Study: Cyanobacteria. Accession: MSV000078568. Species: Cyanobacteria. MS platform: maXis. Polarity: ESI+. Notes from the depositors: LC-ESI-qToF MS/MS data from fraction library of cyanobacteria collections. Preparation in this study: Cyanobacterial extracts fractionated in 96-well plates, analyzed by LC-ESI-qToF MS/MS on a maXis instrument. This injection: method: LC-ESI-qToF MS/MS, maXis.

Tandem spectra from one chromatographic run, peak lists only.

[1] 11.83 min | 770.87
57.50 (11) 60.84 (11) 158.96 (15) 205.09 (12) 226.95 (100) 269.10 (16)
291.20 (15) 351.18 (12) 360.93 (11) 362.92 (53) 391.29 (13) 430.91 (31)
431.92 (13) 498.90 (57) 566.89 (23) 600.42 (13) 634.87 (39) 635.87 (13)
663.41 (28) 702.87 (13) 769.03 (11) 770.57 (23)

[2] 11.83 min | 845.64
149.07 (11) 205.08 (14) 226.95 (24) 233.08 (16) 279.08 (38) 280.08 (21)
281.09 (12) 294.94 (14) 409.22 (20) 521.33 (10) 562.34 (11) 673.45 (19)
674.45 (10) 733.48 (15) 783.57 (10) 785.58 (16) 786.61 (17) 842.59 (10)
842.66 (15) 843.60 (20) 843.75 (11) 845.61 (100)

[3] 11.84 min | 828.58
216.92 (24) 226.95 (27) 270.15 (21) 277.11 (23) 306.17 (23) 310.15 (23)
315.21 (25) 334.16 (53) 477.31 (31) 607.35 (34) 648.46 (19) 658.42 (25)
719.47 (44) 759.58 (100) 760.58 (50) 768.52 (20) 769.54 (22) 770.56 (50)
771.57 (24) 825.60 (59) 826.60 (30) 828.55 (53)

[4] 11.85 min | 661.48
158.96 (2) 179.07 (3) 197.08 (2) 207.06 (3) 225.07 (9) 226.07 (2)
226.95 (3) 265.07 (2) 325.09 (3) 362.93 (2) 377.20 (2) 437.21 (5)
457.84 (2) 477.31 (2) 489.31 (2) 549.34 (13) 550.34 (4) 551.33 (2)
601.44 (2) 658.49 (3) 659.49 (2) 661.46 (100)

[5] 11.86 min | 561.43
156.99 (5) 160.10 (5) 215.17 (6) 225.05 (7) 227.56 (6) 284.29 (10)
354.97 (5) 357.89 (6) 362.93 (5) 393.77 (5) 449.29 (9) 449.94 (5)
525.83 (5) 531.88 (5) 558.50 (8) 558.56 (6) 559.38 (15) 559.52 (100)
561.33 (5) 561.41 (84) 561.52 (15) 561.62 (5)

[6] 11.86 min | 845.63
200.01 (14) 226.95 (42) 237.13 (13) 261.08 (22) 279.08 (31) 280.09 (16)
282.15 (18) 297.09 (19) 300.16 (17) 319.18 (17) 346.17 (23) 347.17 (20)
362.93 (16) 498.28 (17) 673.46 (14) 782.57 (19) 783.56 (19) 784.57 (16)
785.59 (18) 842.58 (100) 843.57 (59) 845.61 (93)

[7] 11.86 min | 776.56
151.34 (11) 158.96 (12) 200.95 (20) 226.95 (32) 227.96 (13) 239.10 (12)
379.92 (15) 436.78 (13) 533.28 (11) 645.38 (18) 662.51 (11) 663.40 (30)
669.30 (14) 701.46 (11) 772.87 (13) 773.58 (20) 774.50 (13) 774.60 (19)
774.88 (17) 776.54 (100) 776.69 (12) 776.89 (15)

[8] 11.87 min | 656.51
81.43 (10) 143.12 (10) 151.08 (21) 153.06 (10) 158.96 (15) 179.07 (22)
197.08 (16) 207.07 (17) 225.07 (35) 242.29 (11) 247.07 (10) 265.07 (12)
325.09 (13) 377.19 (16) 437.21 (61) 468.34 (18) 485.29 (10) 544.35 (19)
549.34 (100) 576.38 (11) 653.71 (12) 656.49 (28)

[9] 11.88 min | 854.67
132.99 (6) 133.08 (6) 158.97 (5) 226.95 (19) 294.94 (10) 362.92 (11)
430.91 (8) 498.90 (9) 529.35 (5) 624.83 (6) 630.40 (7) 630.50 (6)
631.40 (7) 634.88 (9) 651.87 (9) 733.28 (6) 742.53 (16) 743.52 (16)
744.53 (8) 782.43 (7) 851.61 (6) 854.64 (100)

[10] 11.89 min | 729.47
158.96 (7) 225.08 (6) 226.95 (13) 270.97 (6) 276.43 (7) 293.17 (12)
294.13 (7) 320.87 (7) 420.88 (6) 477.32 (7) 549.34 (6) 550.34 (7)
661.47 (62) 662.47 (33) 663.47 (21) 685.43 (100) 686.44 (65) 687.44 (16)
688.44 (7) 727.51 (27) 727.78 (8) 729.50 (6)

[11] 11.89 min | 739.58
163.08 (29) 209.09 (38) 214.12 (38) 226.95 (94) 235.13 (33) 253.07 (37)
254.07 (36) 255.09 (38) 271.08 (58) 308.15 (47) 458.25 (43) 460.27 (33)
489.31 (33) 515.31 (30) 572.39 (90) 575.42 (100) 576.43 (48) 632.40 (56)
682.50 (33) 684.52 (82) 736.51 (41) 739.56 (84)

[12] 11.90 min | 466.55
149.37 (3) 200.95 (3) 225.08 (3) 226.95 (6) 242.28 (8) 243.29 (3)
261.07 (3) 265.97 (3) 267.16 (3) 275.98 (3) 328.94 (3) 330.99 (3)
430.91 (4) 453.06 (3) 464.32 (3) 464.37 (3) 464.51 (3) 466.33 (4)
466.48 (5) 466.53 (100) 466.60 (3) 466.81 (4)

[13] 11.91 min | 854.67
158.96 (11) 189.14 (8) 226.95 (31) 294.95 (7) 300.86 (7) 362.93 (7)
430.91 (10) 498.91 (7) 515.88 (7) 536.18 (9) 588.40 (8) 613.38 (8)
630.39 (20) 631.39 (8) 661.53 (7) 662.46 (7) 719.84 (9) 742.52 (23)
743.52 (15) 851.60 (11) 852.60 (7) 854.64 (100)

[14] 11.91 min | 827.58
226.95 (10) 279.18 (7) 295.12 (9) 430.91 (7) 464.33 (10) 477.32 (9)
612.37 (7) 647.45 (15) 658.41 (9) 661.45 (11) 662.46 (10) 663.47 (12)
719.46 (8) 759.58 (100) 760.58 (40) 761.59 (16) 768.55 (9) 769.55 (8)
770.54 (8) 771.55 (8) 824.56 (8) 825.60 (20)

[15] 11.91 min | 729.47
179.07 (8) 225.08 (15) 226.95 (13) 294.14 (5) 411.21 (5) 430.91 (6)
549.33 (11) 550.34 (6) 593.82 (6) 596.09 (6) 601.44 (8) 658.50 (7)
660.45 (5) 661.46 (100) 662.47 (56) 663.47 (14) 685.43 (68) 686.44 (28)
687.44 (21) 698.52 (5) 727.51 (21) 729.60 (6)

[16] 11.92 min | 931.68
226.95 (18) 259.10 (13) 277.11 (13) 287.09 (21) 305.10 (31) 323.11 (46)
362.16 (19) 390.18 (13) 661.46 (19) 662.47 (12) 757.51 (10) 759.49 (10)
816.57 (13) 819.53 (16) 869.62 (23) 870.61 (16) 872.61 (11) 928.60 (53)
928.65 (28) 928.79 (12) 929.62 (44) 931.65 (100)

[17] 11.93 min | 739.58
158.96 (24) 226.95 (81) 232.13 (21) 253.07 (43) 262.14 (21) 271.08 (22)
305.17 (22) 308.15 (68) 391.29 (23) 430.92 (20) 463.31 (20) 520.30 (21)
570.37 (44) 572.39 (27) 575.42 (79) 576.43 (29) 630.40 (25) 632.41 (36)
684.52 (36) 702.85 (20) 735.49 (25) 739.55 (100)

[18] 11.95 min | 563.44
77.02 (5) 158.96 (17) 190.21 (6) 213.38 (5) 226.95 (61) 282.35 (7)
283.31 (5) 284.30 (8) 294.94 (7) 362.93 (36) 408.45 (5) 430.91 (18)
448.92 (7) 451.30 (9) 452.31 (6) 453.30 (5) 493.36 (5) 498.91 (6)
508.61 (5) 560.52 (15) 561.41 (11) 563.43 (100)

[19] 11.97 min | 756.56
158.96 (4) 209.08 (4) 226.95 (4) 274.14 (5) 320.15 (17) 321.14 (5)
424.20 (6) 472.26 (8) 517.31 (8) 518.32 (4) 535.32 (41) 536.33 (17)
537.30 (5) 584.39 (10) 585.39 (6) 647.45 (100) 648.45 (34) 649.45 (11)
685.43 (4) 696.51 (5) 697.52 (7) 756.54 (83)

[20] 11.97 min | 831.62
198.98 (9) 216.92 (9) 221.08 (9) 226.95 (54) 258.16 (10) 277.10 (14)
284.83 (10) 288.16 (10) 295.12 (12) 316.16 (12) 334.16 (19) 498.89 (10)
647.45 (10) 662.47 (12) 717.47 (14) 720.48 (10) 759.57 (24) 760.56 (19)
761.57 (32) 773.51 (12) 829.59 (19) 831.59 (100)

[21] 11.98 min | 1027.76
119.40 (27) 226.95 (67) 227.96 (20) 233.08 (20) 269.15 (23) 270.98 (20)
305.14 (22) 326.18 (23) 327.18 (20) 340.23 (21) 362.92 (28) 372.18 (24)
373.18 (21) 386.19 (24) 400.17 (29) 418.18 (37) 644.42 (23) 702.85 (31)
759.56 (53) 857.66 (20) 969.71 (32) 1027.73 (100)

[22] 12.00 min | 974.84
158.97 (17) 226.95 (100) 294.94 (18) 314.93 (10) 362.92 (28) 363.93 (13)
369.16 (9) 430.91 (29) 466.52 (14) 493.81 (10) 502.91 (10) 566.88 (23)
572.83 (10) 702.87 (23) 709.84 (11) 770.85 (31) 838.85 (18) 839.83 (11)
843.57 (12) 906.83 (10) 972.69 (10) 974.67 (9)

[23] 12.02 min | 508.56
109.09 (4) 158.96 (5) 182.89 (5) 212.20 (5) 226.95 (7) 249.16 (5)
254.29 (5) 256.26 (15) 284.29 (10) 294.93 (5) 308.34 (5) 335.67 (5)
393.25 (5) 454.02 (5) 465.52 (4) 471.79 (4) 477.49 (4) 505.75 (4)
506.48 (6) 506.53 (7) 506.57 (6) 508.54 (100)

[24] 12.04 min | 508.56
226.95 (7) 240.52 (3) 242.28 (3) 256.26 (4) 257.27 (4) 282.28 (3)
284.29 (9) 285.30 (3) 286.33 (3) 342.35 (3) 364.69 (3) 375.11 (5)
399.78 (3) 441.28 (3) 445.78 (3) 465.44 (3) 505.54 (4) 506.52 (4)
506.56 (5) 506.64 (3) 508.38 (3) 508.54 (100)

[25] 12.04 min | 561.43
158.97 (13) 210.18 (7) 225.04 (7) 226.96 (7) 247.29 (8) 269.99 (9)
275.17 (6) 286.91 (8) 305.90 (6) 319.15 (8) 326.88 (8) 337.16 (27)
338.16 (15) 357.16 (7) 430.91 (11) 449.28 (17) 450.29 (17) 558.52 (7)
559.38 (13) 559.46 (7) 559.51 (43) 561.41 (100)

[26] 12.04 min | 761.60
321.15 (6) 535.32 (12) 536.33 (6) 646.43 (4) 647.45 (24) 648.46 (7)
757.54 (24) 758.54 (19) 759.57 (100) 761.52 (8) 761.58 (25)

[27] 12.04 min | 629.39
122.10 (16) 123.09 (7) 129.25 (9) 158.96 (9) 159.02 (10) 159.11 (8)
230.93 (9) 331.22 (9) 340.35 (9) 341.67 (9) 360.07 (8) 363.93 (8)
430.91 (9) 431.39 (8) 529.19 (10) 561.40 (9) 593.81 (9) 626.91 (9)
629.10 (10) 629.22 (17) 629.38 (100) 629.52 (16)

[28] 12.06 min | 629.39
158.96 (4) 203.07 (7) 216.93 (8) 226.95 (8) 243.17 (5) 311.31 (4)
327.29 (4) 357.16 (5) 362.92 (8) 430.92 (6) 451.89 (5) 494.13 (5)
495.37 (5) 498.90 (5) 523.59 (5) 528.52 (5) 560.53 (5) 585.53 (4)
595.37 (5) 613.65 (5) 626.62 (8) 629.37 (100)

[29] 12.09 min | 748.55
205.08 (7) 226.95 (16) 228.08 (8) 233.08 (8) 251.09 (6) 270.11 (7)
521.31 (9) 575.35 (9) 627.47 (6) 633.43 (11) 685.44 (6) 687.49 (6)
688.51 (11) 709.38 (100) 710.39 (29) 711.38 (37) 712.39 (11) 744.54 (8)
745.56 (48) 746.56 (35) 746.85 (7) 748.53 (71)

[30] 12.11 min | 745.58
158.97 (9) 226.95 (10) 233.08 (8) 251.09 (11) 269.10 (10) 358.23 (7)
423.22 (8) 459.31 (7) 575.36 (7) 576.35 (8) 633.43 (21) 634.43 (7)
635.38 (9) 693.35 (15) 709.38 (100) 709.67 (7) 710.39 (10) 742.53 (7)
743.45 (7) 743.54 (13) 745.56 (91) 745.82 (7)
